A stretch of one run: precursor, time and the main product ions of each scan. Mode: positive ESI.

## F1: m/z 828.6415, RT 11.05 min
135.134 430
165.048 292
179.070 284
194.114 667
194.149 357
207.164 270
222.209 273
279.179 518
363.297 408
367.908 361
391.152 270
391.209 525
391.265 992
391.303 999
391.342 747
392.278 543
392.354 262
393.259 262
447.159 288
500.134 386
575.437 390
576.384 284
587.208 270
663.025 408
724.242 273
824.563 489
825.511 357
825.598 372

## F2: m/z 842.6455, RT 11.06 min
182.895 35
201.165 32
204.122 53
226.952 49
242.947 56
248.127 31
293.037 36
306.893 31
365.014 39
390.193 48
472.100 46
486.870 31
489.272 51
508.282 36
604.449 40
616.383 43
618.391 39
658.291 48
727.564 31
728.536 43
730.530 215
731.536 73
731.804 35
802.489 45
839.569 36
840.638 277
840.830 47
842.653 999

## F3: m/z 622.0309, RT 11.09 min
131.038 47
176.002 32
311.924 35
352.829 43
383.002 46
412.065 57
415.962 31
456.064 32
476.025 64
477.967 55
477.995 56
478.074 63
480.078 33
509.322 42
539.965 66
540.029 194
540.096 42
540.829 42
540.963 33
541.033 54
558.065 88
575.407 33
619.289 55
619.359 69
619.400 33
619.461 37
619.502 38
622.039 999

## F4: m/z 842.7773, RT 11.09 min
147.069 256
174.982 563
263.079 239
333.194 324
388.250 311
398.965 369
418.035 270
478.308 266
561.059 306
570.971 256
618.377 414
678.403 418
710.947 239
728.597 342
729.495 284
730.508 554
730.563 243
730.650 252
734.570 270
734.674 324
778.992 333
779.036 301
783.660 270
839.767 329
840.521 266
840.587 999
840.644 585
840.843 252

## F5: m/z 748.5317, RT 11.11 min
210.027 126
215.174 99
216.023 103
306.883 122
361.192 91
378.922 91
493.202 92
509.921 88
524.319 83
617.137 92
633.356 135
633.510 101
635.443 147
635.483 98
636.446 232
679.611 83
681.947 118
701.999 109
705.514 96
725.746 101
744.563 91
744.616 109
745.401 186
745.480 359
745.539 999
745.637 202
746.551 525
746.688 94

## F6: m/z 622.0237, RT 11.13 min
168.000 144
168.802 148
188.001 112
248.026 155
270.979 137
274.937 123
290.009 123
290.046 149
331.968 238
333.967 164
336.978 114
391.971 137
393.985 369
395.962 260
413.986 275
414.983 233
415.975 398
455.995 200
476.002 462
476.989 172
477.982 506
478.995 270
480.036 111
540.008 999
540.996 193
558.019 270
558.041 399
602.013 153

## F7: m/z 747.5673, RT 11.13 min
106.959 21
149.126 21
168.995 14
226.952 34
242.024 15
281.077 15
294.932 16
331.878 14
362.126 15
429.240 16
485.425 15
521.323 42
522.303 15
523.323 48
545.356 16
612.033 16
633.390 24
633.475 24
634.401 15
635.367 22
635.447 174
636.371 19
636.441 57
636.478 54
637.480 23
745.435 23
745.568 100
747.578 999

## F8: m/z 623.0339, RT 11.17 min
190.904 144
199.026 139
231.003 163
268.927 122
269.950 129
272.208 160
289.915 153
331.955 113
351.961 139
352.970 121
353.953 141
371.057 118
373.963 150
393.980 330
395.980 137
413.970 154
415.988 315
455.999 273
457.001 121
475.932 141
476.021 211
477.994 343
540.021 999
541.020 198
558.023 260
603.455 118
621.424 150
623.043 770

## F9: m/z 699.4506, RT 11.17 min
107.968 91
147.003 107
158.966 95
194.128 135
200.946 74
211.003 138
239.919 92
254.989 107
382.975 112
396.951 112
424.874 161
431.203 81
438.233 132
444.014 87
561.511 114
584.304 179
587.308 114
605.141 97
605.332 142
632.586 94
633.131 92
696.010 94
696.621 94
697.014 79
697.323 91
697.455 148
697.535 163
699.445 999

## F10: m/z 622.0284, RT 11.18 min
189.003 21
191.958 27
265.970 23
274.928 25
284.025 27
290.920 31
291.946 26
313.000 23
319.054 33
331.947 41
351.971 25
393.979 47
394.970 25
395.974 24
414.120 23
415.945 23
415.982 28
455.985 58
458.010 42
475.991 50
476.984 30
477.998 81
540.002 203
540.997 65
557.945 28
558.022 65
588.520 24
622.023 999

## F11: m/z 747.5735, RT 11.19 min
101.065 33
119.951 47
129.983 32
156.985 39
191.014 29
207.007 36
347.176 25
413.201 25
414.122 40
459.299 69
464.361 30
503.297 36
520.937 26
521.302 62
525.485 30
559.477 25
633.427 127
634.445 100
635.455 138
636.420 38
637.446 49
640.446 25
659.289 27
707.064 33
744.526 34
745.551 288
745.704 27
747.575 999

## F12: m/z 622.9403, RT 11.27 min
132.952 317
186.957 372
208.956 291
214.980 299
216.894 571
248.936 284
264.931 339
291.869 287
308.998 306
331.893 394
393.898 310
393.962 346
425.287 354
438.268 280
441.015 339
455.919 372
475.945 822
476.014 317
477.908 284
477.967 424
539.821 291
539.858 627
539.914 991
539.958 874
539.995 999
557.940 818
558.927 446
584.860 295

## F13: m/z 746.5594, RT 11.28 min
176.032 442
184.934 397
409.206 569
444.888 535
463.087 392
504.244 552
521.271 640
557.216 569
572.057 458
608.227 408
618.345 408
633.281 690
633.349 999
633.404 558
633.456 811
633.519 563
634.374 585
634.449 464
635.363 464
635.496 817
651.067 392
743.313 508
743.395 431
743.436 519
743.521 513
743.593 574
744.442 497
744.652 431

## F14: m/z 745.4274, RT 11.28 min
115.942 550
174.029 574
178.968 763
216.932 637
226.901 527
246.943 598
308.293 771
444.922 661
504.891 708
521.185 503
562.178 543
632.831 582
633.433 464
634.367 558
635.456 488
666.122 527
684.003 464
699.946 464
700.427 480
702.469 747
722.870 582
725.783 606
742.368 999
742.827 724
743.357 496
743.450 810
743.496 574
743.559 464

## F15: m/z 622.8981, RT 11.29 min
158.918 807
167.976 351
282.043 417
286.938 395
287.966 434
290.950 417
306.813 357
353.201 477
373.151 351
386.099 395
386.928 401
393.933 516
415.910 373
470.953 362
478.008 384
479.901 401
486.895 516
489.458 461
527.430 373
531.029 351
539.864 999
539.926 664
540.004 741
540.976 362
557.959 571
582.982 390
619.689 351
620.384 500

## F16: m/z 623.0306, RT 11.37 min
125.989 107
195.064 81
283.239 101
289.944 188
292.953 90
310.015 83
331.951 147
350.977 109
354.963 95
360.161 122
368.140 96
386.128 93
393.965 165
413.975 140
416.002 131
455.977 195
457.963 82
457.986 84
459.982 91
475.999 180
477.975 299
513.971 82
540.006 586
540.069 113
541.016 191
558.023 80
619.384 85
623.023 999

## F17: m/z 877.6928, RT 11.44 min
176.103 670
226.948 999
295.953 680
351.030 531
402.110 691
409.012 659
424.976 531
434.942 765
437.891 616
439.038 744
562.916 659
579.352 521
640.961 744
673.510 553
682.972 627
703.028 722
719.446 680
749.382 510
752.970 531
789.982 489
806.185 606
811.413 946
837.017 733
873.987 691
874.077 744
874.601 680
875.101 744
875.346 574

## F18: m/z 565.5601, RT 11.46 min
158.958 106
176.059 72
197.068 76
199.141 44
257.224 47
266.968 58
281.285 58
281.305 65
282.279 999
283.289 99
285.323 35
303.312 58
304.984 55
309.287 55
310.312 479
311.307 102
324.202 58
325.874 41
327.010 86
379.977 103
381.077 73
429.156 83
442.788 86
477.197 98
534.334 86
562.649 48
563.368 39
563.512 28

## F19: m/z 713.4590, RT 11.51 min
151.158 94
151.974 74
157.973 86
164.114 111
182.194 90
194.959 113
194.981 112
219.204 66
226.934 68
226.987 65
237.988 70
273.128 87
274.960 72
288.050 86
296.102 71
366.953 72
419.282 91
485.031 78
492.924 105
510.143 73
567.234 71
582.959 92
606.968 68
672.930 66
710.099 86
711.062 70
711.432 108
713.459 999

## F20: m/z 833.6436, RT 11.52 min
130.005 175
133.970 258
149.044 273
155.021 266
158.988 231
167.969 196
212.984 248
223.086 217
226.984 315
304.899 203
326.977 189
362.877 258
377.145 168
413.006 241
479.021 224
571.416 217
587.508 185
616.548 178
620.941 182
621.039 161
769.408 227
772.942 178
789.263 196
791.996 199
830.677 182
831.179 217
831.615 258
833.642 999

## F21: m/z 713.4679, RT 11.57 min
158.960 41
164.919 63
176.062 45
194.954 43
195.008 60
204.985 42
219.002 25
225.961 32
226.897 29
226.984 53
251.053 49
301.089 29
326.212 30
399.269 36
415.100 33
423.023 30
442.854 36
524.939 29
560.278 30
579.330 28
580.084 32
612.498 29
627.339 29
656.953 27
670.159 27
676.842 26
711.014 25
713.469 999

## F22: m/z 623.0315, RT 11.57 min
101.992 211
156.995 255
164.937 355
229.105 211
274.956 214
290.922 257
310.910 242
350.990 255
393.974 223
415.950 230
415.972 295
457.947 334
475.988 399
477.897 233
478.001 240
478.995 257
495.933 216
540.007 670
540.078 545
541.005 199
557.942 274
557.973 197
558.050 343
558.089 283
574.107 211
585.146 197
621.405 233
623.040 999

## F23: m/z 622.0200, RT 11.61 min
110.003 144
125.989 395
191.974 157
210.922 155
214.998 155
267.937 281
270.985 148
274.914 176
289.951 142
331.947 148
333.932 153
351.971 250
353.958 278
373.982 142
385.047 165
391.972 182
393.964 426
413.973 442
415.957 250
416.949 157
455.984 486
475.992 360
477.970 268
478.006 274
478.941 148
540.010 999
558.020 415
620.398 274

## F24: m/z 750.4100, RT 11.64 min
135.964 59
151.963 65
174.137 64
185.969 74
197.978 57
247.235 70
248.888 62
253.066 65
337.106 57
612.514 55
631.441 56
660.831 56
682.190 69
709.248 145
709.311 344
709.411 999
709.732 80
710.236 74
710.381 571
711.125 66
711.265 70
711.317 148
711.371 608
712.375 142
713.398 83
713.454 157
732.560 71
747.783 57

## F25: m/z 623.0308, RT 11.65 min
118.978 274
221.169 219
230.876 186
243.948 257
282.039 221
287.885 206
289.972 365
310.978 201
331.166 179
331.949 332
335.191 186
356.945 211
391.986 176
393.976 413
411.314 186
416.030 196
420.982 179
455.921 209
456.014 352
476.035 191
478.018 715
486.930 242
498.978 186
514.950 181
539.987 845
540.021 999
558.002 189
558.028 332

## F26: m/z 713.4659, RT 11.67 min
136.014 29
171.102 25
195.006 20
196.059 32
243.952 16
245.113 43
261.085 20
400.148 20
409.054 14
497.265 22
512.995 19
523.472 27
531.354 13
545.473 22
575.021 19
599.207 15
613.447 16
613.514 27
619.398 17
643.525 19
672.982 17
675.021 13
703.343 25
709.681 15
711.018 19
711.296 23
711.442 17
713.471 999

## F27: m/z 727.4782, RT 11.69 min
158.982 135
190.993 86
226.953 83
238.103 74
306.887 109
354.950 79
384.242 72
465.897 82
519.983 87
535.208 76
578.046 79
584.292 87
588.548 109
621.253 87
645.309 86
647.380 112
657.042 76
657.227 89
685.445 181
687.446 112
706.491 74
724.807 116
725.136 116
725.189 155
725.447 112
725.509 177
725.840 229
727.486 999

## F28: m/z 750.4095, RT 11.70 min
129.978 17
172.040 13
190.925 13
295.064 15
334.983 12
335.054 13
352.888 14
386.188 14
615.492 13
691.473 29
693.307 16
693.369 28
694.346 15
695.341 13
706.482 14
709.268 17
709.375 999
709.569 22
709.612 12
710.373 386
710.999 17
711.174 16
711.248 13
711.376 409
712.374 152
713.391 20
713.457 25
747.523 16

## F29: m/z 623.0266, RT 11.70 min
117.962 137
189.960 183
204.959 177
222.973 139
226.971 135
247.000 141
260.967 175
267.935 163
269.971 148
283.021 199
288.001 150
291.979 183
292.900 188
309.950 184
331.957 252
372.903 152
393.972 634
413.973 420
455.986 343
475.996 279
477.982 398
494.005 197
539.964 300
540.002 999
541.012 318
557.999 402
619.366 139
620.351 173

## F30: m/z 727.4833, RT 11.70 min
167.988 45
203.149 70
226.938 69
226.957 55
252.867 63
270.970 82
309.046 69
313.099 78
343.203 51
356.042 75
388.929 49
399.986 85
423.101 47
431.168 50
512.994 66
529.427 63
540.997 83
589.446 59
669.935 82
670.909 63
685.448 135
686.406 92
686.454 190
690.803 44
724.830 105
725.464 224
725.867 92
727.482 999

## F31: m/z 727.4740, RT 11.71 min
115.963 378
156.968 119
164.090 132
224.982 129
226.935 105
265.931 119
385.052 99
415.950 101
455.178 112
478.985 198
479.041 105
511.147 97
520.330 97
593.334 114
610.835 114
649.232 132
685.317 147
686.285 182
686.433 129
687.520 121
707.332 112
724.921 182
725.401 118
725.472 413
725.634 187
725.851 143
725.883 182
727.482 999

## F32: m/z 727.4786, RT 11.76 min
194.993 53
195.013 36
225.116 38
251.036 36
258.962 31
265.977 37
294.981 56
300.087 32
322.975 61
385.898 29
387.981 44
401.000 39
431.321 30
507.265 39
589.020 29
592.357 45
637.058 29
661.977 30
685.049 33
685.445 71
686.420 52
686.479 57
725.143 54
725.201 40
725.447 63
725.479 57
725.574 72
727.480 999

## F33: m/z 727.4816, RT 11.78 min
95.082 23
122.984 25
135.053 21
143.964 24
158.968 26
175.147 28
198.970 24
236.985 20
318.220 21
352.956 21
371.130 20
378.173 29
481.182 24
521.237 25
551.329 19
591.495 20
595.226 27
617.425 20
642.391 21
685.455 47
686.438 20
687.470 20
688.445 20
724.516 23
725.182 54
725.477 95
725.826 20
727.484 999

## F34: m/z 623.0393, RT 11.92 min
149.045 123
164.110 133
168.004 129
186.957 143
245.936 126
270.001 171
271.953 126
309.954 114
331.923 108
331.954 191
351.977 132
352.960 126
353.952 115
353.979 117
391.966 136
393.910 132
393.945 106
415.975 171
455.978 259
458.003 136
476.008 197
478.019 173
496.012 109
499.926 130
540.016 619
540.950 151
575.320 123
623.033 999

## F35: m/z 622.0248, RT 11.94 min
125.986 230
143.008 291
168.012 276
206.946 299
220.957 276
227.911 285
250.892 265
269.937 230
283.000 224
331.940 590
333.938 248
340.377 230
398.949 250
455.972 354
475.960 299
475.984 521
477.936 395
477.969 351
478.007 236
482.941 239
539.976 852
540.001 999
540.998 556
557.925 273
557.992 806
558.032 599
558.990 248
619.384 357

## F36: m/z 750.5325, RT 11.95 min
129.984 46
199.991 60
205.105 55
301.213 49
329.034 62
405.109 57
425.244 44
434.993 46
445.304 44
454.141 54
476.306 46
486.660 47
579.355 129
580.376 40
645.948 43
682.996 46
703.474 43
705.169 48
705.494 999
706.434 51
706.499 338
707.488 170
707.543 58
709.380 67
710.346 39
710.991 43
713.477 74
740.023 43

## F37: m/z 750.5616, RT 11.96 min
115.966 203
177.180 142
200.953 142
215.025 87
408.828 138
453.219 302
455.156 94
489.011 117
531.160 96
547.028 130
578.418 106
579.354 483
580.344 330
584.280 113
649.474 100
680.398 81
682.265 136
705.506 999
705.594 93
706.521 501
706.586 148
706.706 126
706.906 87
707.451 93
707.495 199
709.389 96
747.486 94
748.558 90

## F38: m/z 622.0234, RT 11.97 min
244.940 36
254.921 34
269.936 34
288.955 35
349.965 49
393.951 65
414.050 83
415.009 40
416.973 54
455.974 46
456.007 43
475.978 46
476.054 43
477.984 36
478.086 35
514.947 35
515.273 37
515.430 34
539.941 39
539.989 153
540.028 142
540.065 96
540.107 63
557.964 47
558.007 79
559.009 40
620.451 34
622.022 999

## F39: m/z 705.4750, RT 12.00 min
120.985 306
135.945 277
163.993 367
216.936 338
225.109 298
292.954 314
327.053 294
327.088 999
327.131 306
328.034 277
328.057 249
333.898 326
335.034 302
336.927 367
353.073 241
417.364 249
418.962 298
453.193 885
454.199 265
496.253 285
549.350 257
565.308 269
579.344 543
579.413 253
580.359 620
593.319 261
659.367 326
686.923 416

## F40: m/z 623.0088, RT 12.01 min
111.970 216
150.143 227
211.092 199
235.078 170
246.990 254
248.929 269
279.949 168
285.136 181
290.912 300
331.953 194
332.947 179
339.148 205
351.946 205
352.828 188
354.913 199
393.981 172
395.957 254
413.977 397
455.965 324
475.983 249
477.983 435
539.941 223
540.002 999
557.998 419
585.004 172
619.360 192
619.875 181
620.350 185

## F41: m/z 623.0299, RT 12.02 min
125.084 305
186.937 269
205.103 287
206.993 263
215.063 329
289.959 257
309.927 257
331.898 347
394.010 430
414.025 311
435.967 293
455.996 239
470.226 290
475.915 245
475.963 529
477.989 439
478.023 326
478.930 239
521.525 239
531.935 245
539.919 497
540.010 999
557.950 535
558.054 541
558.125 436
621.093 242
621.435 254
623.027 897

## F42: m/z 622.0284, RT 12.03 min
186.943 243
187.997 216
212.997 216
275.108 308
309.911 252
309.964 234
311.959 220
312.029 231
351.971 291
352.018 234
373.950 252
393.989 300
413.974 492
417.035 255
455.971 477
455.996 655
456.042 231
457.960 297
475.932 288
476.927 220
478.039 386
539.967 999
540.073 560
557.884 225
558.021 593
619.320 442
619.414 403
619.749 246

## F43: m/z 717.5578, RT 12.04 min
95.078 132
97.094 111
106.057 136
107.083 193
121.104 161
137.133 143
149.127 159
187.076 240
187.144 122
188.087 215
191.178 238
195.005 999
197.094 134
203.185 124
211.078 131
213.163 119
215.181 119
217.206 112
225.089 207
227.106 243
229.197 150
251.114 123
295.175 126
354.327 116
578.958 126
579.947 112
583.265 120
604.937 111

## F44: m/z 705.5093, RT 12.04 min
147.062 164
158.963 120
196.017 177
207.029 102
215.049 84
226.953 82
248.089 152
277.217 87
327.069 391
358.422 72
372.120 115
453.221 755
453.320 102
454.216 142
477.215 129
500.101 115
516.106 137
552.976 107
579.294 122
579.361 768
580.284 84
580.362 276
639.060 102
641.488 80
700.483 74
703.039 84
703.453 104
705.506 999

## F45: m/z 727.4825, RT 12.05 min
158.958 5
170.123 5
674.350 7
685.431 11
686.439 10
707.498 6
724.824 10
725.355 5
725.508 12
725.830 7
727.483 999

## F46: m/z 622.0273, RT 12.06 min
158.826 30
167.997 33
234.984 27
287.941 49
289.008 29
290.006 37
310.990 32
331.954 33
331.978 30
351.957 26
353.946 37
391.928 28
393.980 66
395.971 30
413.926 27
413.958 32
415.989 28
456.002 25
457.996 47
475.987 31
477.994 132
538.033 32
540.021 110
541.032 46
558.002 71
589.915 39
620.427 26
622.036 999

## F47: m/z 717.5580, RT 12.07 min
95.076 245
123.115 165
149.134 287
172.989 111
187.072 203
188.068 129
195.002 999
201.169 172
225.092 288
226.948 130
239.041 116
239.103 149
251.108 238
257.230 184
277.055 144
277.957 108
285.278 109
304.987 132
337.259 123
338.266 179
344.221 169
515.016 135
523.465 198
524.457 169
525.442 153
545.472 169
579.292 120
717.563 174

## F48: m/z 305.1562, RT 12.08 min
225.048 999

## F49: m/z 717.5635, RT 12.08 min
107.089 149
109.108 83
112.101 101
115.053 113
133.097 114
137.124 101
138.128 82
187.070 229
188.919 93
195.002 999
196.005 95
201.173 91
215.173 103
222.980 85
225.087 104
225.122 92
305.149 101
347.273 133
413.164 80
481.196 93
482.353 84
523.463 101
524.461 84
524.518 106
564.406 86
578.513 99
657.016 88
715.692 91

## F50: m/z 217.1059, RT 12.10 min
115.064 86
126.092 73
135.929 109
145.091 93
148.081 79
217.102 999

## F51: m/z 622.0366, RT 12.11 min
165.932 124
167.928 111
173.078 142
268.999 124
287.958 152
287.981 119
292.939 222
331.959 200
333.948 125
350.957 129
393.928 127
393.988 127
395.943 147
437.261 115
453.011 119
456.007 229
457.961 119
475.954 265
476.009 254
477.984 307
479.005 116
496.008 150
524.318 118
540.021 999
557.981 215
558.045 180
573.400 121
619.464 222

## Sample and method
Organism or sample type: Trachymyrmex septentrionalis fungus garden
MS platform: maXis
Sample: extract: dichloromethane-methanol 2:1; method: reverse phase C18, ESI positive, maXis Q-TOF; latitude and longitude as deposited: 34.39 N, 79.00 W; material: fungus garden
Project: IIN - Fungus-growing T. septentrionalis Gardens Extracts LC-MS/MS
